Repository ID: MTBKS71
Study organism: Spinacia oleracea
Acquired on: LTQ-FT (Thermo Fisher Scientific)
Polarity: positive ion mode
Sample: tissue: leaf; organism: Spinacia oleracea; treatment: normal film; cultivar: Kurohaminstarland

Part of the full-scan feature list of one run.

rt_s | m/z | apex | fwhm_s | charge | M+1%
2614 | 834.542 | 1.3e4 | 178 | - | -
2614 | 552.856 | 1.2e4 | 20 | - | -
2616 | 614.263 | 1.2e4 | 11 | - | -
2618 | 800.655 | 7.9e3 | 319 | - | -
2620 | 691.032 | 1.7e4 | 22 | - | -
2620 | 789.748 | 1.2e4 | 21 | - | -
2620 | 502.571 | 9.8e3 | 22 | - | -
2620 | 425.257 | 9.6e3 | 9 | - | -
2620 | 1382.041 | 9.3e3 | 28 | - | -
2620 | 394.883 | 8.9e3 | 9 | - | -
2623 | 614.250 | 1.6e4 | 22 | - | -
2623 | 308.001 | 1.6e4 | 15 | - | -
2623 | 552.827 | 1.5e4 | 24 | - | -
2623 | 921.362 | 1.1e4 | 21 | - | -
2623 | 1105.624 | 8.6e3 | 21 | - | -
2625 | 818.519 | 1.6e4 | 251 | - | -
2625 | 789.779 | 1.1e4 | 7 | - | -
2629 | 236.184 | 1.9e4 | 21 | - | -
2633 | 460.691 | 9.0e3 | 22 | - | -
2635 | 517.338 | 1.1e4 | 11 | - | -
2636 | 541.282 | 2.6e4 | 24 | - | -
2636 | 691.045 | 1.3e4 | 28 | - | -
2636 | 789.761 | 9.7e3 | 26 | - | -
2638 | 1222.793 | 1.0e4 | 21 | 1 | 83
2642 | 1382.071 | 8.6e3 | 21 | - | -
2648 | 236.184 | 2.1e4 | 32 | - | -
2648 | 614.272 | 1.5e4 | 19 | - | -
2648 | 691.057 | 1.5e4 | 33 | - | -
2648 | 552.847 | 1.4e4 | 17 | - | -
2648 | 789.776 | 1.2e4 | 22 | - | -
2648 | 394.894 | 1.1e4 | 13 | - | -
2648 | 425.269 | 9.9e3 | 19 | - | -
2648 | 381.036 | 9.6e3 | 59 | - | -
2648 | 502.589 | 8.9e3 | 19 | - | -
2648 | 460.708 | 8.6e3 | 11 | - | -
2648 | 1105.671 | 8.3e3 | 30 | - | -
2650 | 921.399 | 8.4e3 | 21 | - | -
2653 | 691.072 | 1.1e4 | 11 | - | -
2653 | 614.289 | 1.1e4 | 17 | - | -
2653 | 552.864 | 9.4e3 | 21 | - | -
2655 | 308.001 | 1.7e4 | 31 | - | -
2655 | 786.575 | 1.0e4 | 486 | - | -
2657 | 691.008 | 8.9e3 | 15 | - | -
2657 | 541.616 | 8.4e3 | 48 | - | -
2657 | 614.231 | 8.1e3 | 15 | - | -
2659 | 425.274 | 8.0e3 | 20 | - | -
2664 | 921.364 | 8.2e3 | 18 | - | -
2666 | 541.282 | 2.4e4 | 28 | - | -
2666 | 691.026 | 1.5e4 | 18 | - | -
2666 | 614.248 | 1.4e4 | 17 | - | -
2666 | 552.827 | 1.2e4 | 9 | - | -
2666 | 789.740 | 1.2e4 | 20 | - | -
2666 | 394.878 | 9.0e3 | 22 | - | -
2666 | 502.570 | 8.9e3 | 13 | - | -
2666 | 460.691 | 8.1e3 | 19 | - | -
2666 | 425.253 | 8.1e3 | 28 | - | -
2668 | 691.069 | 1.5e4 | 24 | - | -
2668 | 502.599 | 8.8e3 | 44 | - | -
2668 | 460.717 | 7.6e3 | 11 | - | -
2672 | 394.891 | 9.1e3 | 11 | - | -
2674 | 552.856 | 1.3e4 | 32 | - | -
2674 | 614.286 | 1.2e4 | 11 | - | -
2675 | 785.591 | 1.5e4 | 364 | - | -
2677 | 309.998 | 1.7e4 | 69 | 1 | 14
2683 | 691.042 | 1.5e4 | 19 | - | -
2683 | 614.262 | 1.5e4 | 24 | - | -
2683 | 552.838 | 1.2e4 | 19 | - | -
2683 | 394.887 | 9.2e3 | 22 | - | -
2683 | 921.383 | 9.1e3 | 15 | - | -
2683 | 502.581 | 8.6e3 | 13 | - | -
2683 | 572.477 | 7.8e3 | 7 | - | -
2685 | 789.760 | 1.2e4 | 19 | - | -
2685 | 1105.648 | 9.0e3 | 15 | - | -
2685 | 425.263 | 8.7e3 | 20 | - | -
2687 | 745.494 | 1.6e4 | 393 | - | -
2687 | 755.569 | 8.3e3 | 92 | - | -
2688 | 541.282 | 2.1e4 | 19 | - | -
2690 | 691.067 | 1.2e4 | 8 | - | -
2690 | 855.504 | 8.8e3 | 135 | - | -
2692 | 614.244 | 1.0e4 | 36 | - | -
2692 | 468.309 | 9.6e3 | 15 | - | -
2692 | 552.821 | 8.7e3 | 8 | - | -
2694 | 502.576 | 9.8e3 | 10 | - | -
2694 | 425.258 | 9.0e3 | 10 | - | -
2696 | 236.184 | 1.9e4 | 13 | - | -
2696 | 691.034 | 1.5e4 | 11 | - | -
2696 | 789.749 | 1.2e4 | 11 | - | -
2696 | 394.881 | 1.1e4 | 15 | - | -
2696 | 460.696 | 9.2e3 | 11 | - | -
2696 | 1105.632 | 8.9e3 | 8 | - | -
2696 | 1382.024 | 8.6e3 | 11 | - | -
2696 | 743.463 | 8.0e3 | 393 | - | -
2698 | 572.477 | 8.4e3 | 69 | - | -
2702 | 784.587 | 2.6e4 | 418 | - | -
2702 | 691.048 | 1.4e4 | 19 | - | -
2702 | 552.844 | 1.1e4 | 17 | - | -
2702 | 394.890 | 9.4e3 | 17 | - | -
2702 | 502.588 | 9.3e3 | 8 | - | -
2702 | 425.265 | 9.0e3 | 29 | - | -
2702 | 460.706 | 8.5e3 | 10 | - | -
2705 | 236.184 | 2.0e4 | 11 | - | -
2705 | 308.001 | 1.9e4 | 25 | - | -
2705 | 309.998 | 1.8e4 | 46 | - | -
2705 | 934.649 | 9.4e3 | 103 | 1 | 54
2707 | 552.851 | 1.1e4 | 31 | - | -
2707 | 425.270 | 7.6e3 | 11 | - | -
2709 | 691.061 | 1.4e4 | 13 | - | -
2709 | 614.276 | 1.3e4 | 13 | - | -
2709 | 789.781 | 1.1e4 | 13 | - | -
2709 | 502.593 | 8.0e3 | 29 | - | -
2713 | 350.117 | 1.9e4 | 25 | 1 | 26
2713 | 614.285 | 9.6e3 | 21 | - | -
2713 | 695.467 | 9.2e3 | 354 | - | -
2715 | 541.273 | 7.7e3 | 6 | - | -
2717 | 614.292 | 1.5e4 | 10 | - | -
2717 | 691.073 | 1.4e4 | 13 | - | -
2717 | 552.860 | 1.2e4 | 25 | - | -
2717 | 381.036 | 1.0e4 | 76 | - | -
2717 | 425.281 | 9.4e3 | 13 | - | -
2717 | 460.720 | 9.0e3 | 17 | - | -
2719 | 236.184 | 2.3e4 | 17 | - | -
2719 | 571.474 | 2.0e4 | 444 | - | -
2721 | 614.268 | 1.5e4 | 8 | - | -
2721 | 789.765 | 1.2e4 | 39 | - | -
2721 | 552.844 | 1.2e4 | 27 | - | -
2721 | 1105.661 | 8.8e3 | 95 | - | -
2721 | 460.705 | 8.6e3 | 21 | - | -
2721 | 921.389 | 8.1e3 | 46 | - | -
2723 | 541.282 | 2.9e4 | 40 | - | -
2727 | 394.895 | 8.8e3 | 27 | - | -
2729 | 691.033 | 1.5e4 | 29 | - | -
2729 | 614.253 | 1.4e4 | 18 | - | -
2729 | 552.828 | 1.3e4 | 12 | - | -
2729 | 394.880 | 9.7e3 | 14 | - | -
2729 | 502.572 | 8.6e3 | 12 | - | -
2729 | 460.692 | 8.3e3 | 10 | - | -
2730 | 236.184 | 1.9e4 | 12 | - | -
2732 | 691.068 | 8.8e3 | 12 | - | -
2732 | 541.616 | 8.3e3 | 21 | - | -
2734 | 308.001 | 1.7e4 | 31 | - | -
2734 | 614.267 | 1.5e4 | 16 | - | -
2734 | 502.579 | 9.4e3 | 25 | - | -
2734 | 394.885 | 8.7e3 | 17 | - | -
2734 | 1352.768 | 8.3e3 | 272 | - | -
2738 | 673.482 | 1.0e4 | 345 | - | -
2740 | 350.117 | 1.9e4 | 33 | - | -
2740 | 506.325 | 1.6e4 | 16 | 1 | 36
2740 | 552.835 | 1.2e4 | 25 | - | -
2748 | 691.067 | 1.2e4 | 12 | - | -
2748 | 541.617 | 9.7e3 | 39 | - | -
2750 | 614.283 | 1.1e4 | 12 | - | -
2750 | 552.856 | 1.1e4 | 12 | - | -
2750 | 1105.675 | 8.8e3 | 17 | - | -
2750 | 394.897 | 8.2e3 | 17 | - | -
2752 | 236.184 | 2.4e4 | 39 | 1 | 10
2754 | 308.001 | 1.7e4 | 8 | 1 | 16
2754 | 496.341 | 9.5e3 | 27 | 1 | 30
2758 | 691.058 | 1.4e4 | 47 | - | -
2759 | 614.301 | 7.7e3 | 10 | - | -
2763 | 693.451 | 1.2e4 | 318 | - | -
2765 | 460.698 | 8.1e3 | 6 | - | -
2765 | 812.420 | 7.8e3 | 137 | - | -
2767 | 308.001 | 1.7e4 | 16 | - | -
2767 | 614.261 | 1.4e4 | 23 | - | -
2767 | 552.835 | 1.2e4 | 10 | - | -
2767 | 394.885 | 9.1e3 | 16 | - | -
2767 | 583.416 | 8.0e3 | 12 | 1 | 59
2767 | 425.260 | 7.7e3 | 16 | - | -
2769 | 309.998 | 1.8e4 | 56 | - | -
2769 | 601.427 | 1.3e4 | 10 | 1 | 48
2769 | 691.070 | 1.1e4 | 10 | - | -
2769 | 614.282 | 8.7e3 | 6 | - | -
2769 | 789.790 | 8.1e3 | 19 | - | -
2771 | 541.282 | 2.8e4 | 102 | - | -
2771 | 350.117 | 1.8e4 | 16 | - | -
2771 | 502.587 | 9.8e3 | 10 | - | -
2775 | 761.518 | 1.4e4 | 352 | - | -
2779 | 308.001 | 1.8e4 | 23 | - | -
2779 | 1351.765 | 9.2e3 | 385 | - | -
2781 | 236.184 | 1.9e4 | 8 | - | -
2783 | 381.036 | 9.2e3 | 408 | - | -
2783 | 1105.705 | 8.1e3 | 10 | - | -
2785 | 614.289 | 1.2e4 | 14 | - | -
2787 | 236.184 | 1.9e4 | 24 | - | -
2787 | 394.898 | 8.6e3 | 20 | - | -
2789 | 552.858 | 1.1e4 | 16 | - | -
2789 | 502.599 | 7.8e3 | 23 | - | -
2791 | 425.275 | 8.3e3 | 35 | - | -
2791 | 394.902 | 8.2e3 | 22 | - | -
2793 | 691.036 | 9.1e3 | 10 | - | -
2795 | 350.117 | 2.0e4 | 37 | - | -
2795 | 691.046 | 1.3e4 | 35 | - | -
2795 | 552.842 | 1.0e4 | 18 | - | -
2796 | 425.269 | 9.3e3 | 58 | - | -
2796 | 572.477 | 8.1e3 | 55 | - | -
2800 | 308.001 | 1.8e4 | 12 | - | -
2800 | 691.053 | 1.4e4 | 20 | - | -
2800 | 614.270 | 1.3e4 | 18 | - | -
2800 | 789.775 | 1.1e4 | 90 | - | -
2800 | 394.892 | 1.0e4 | 69 | - | -
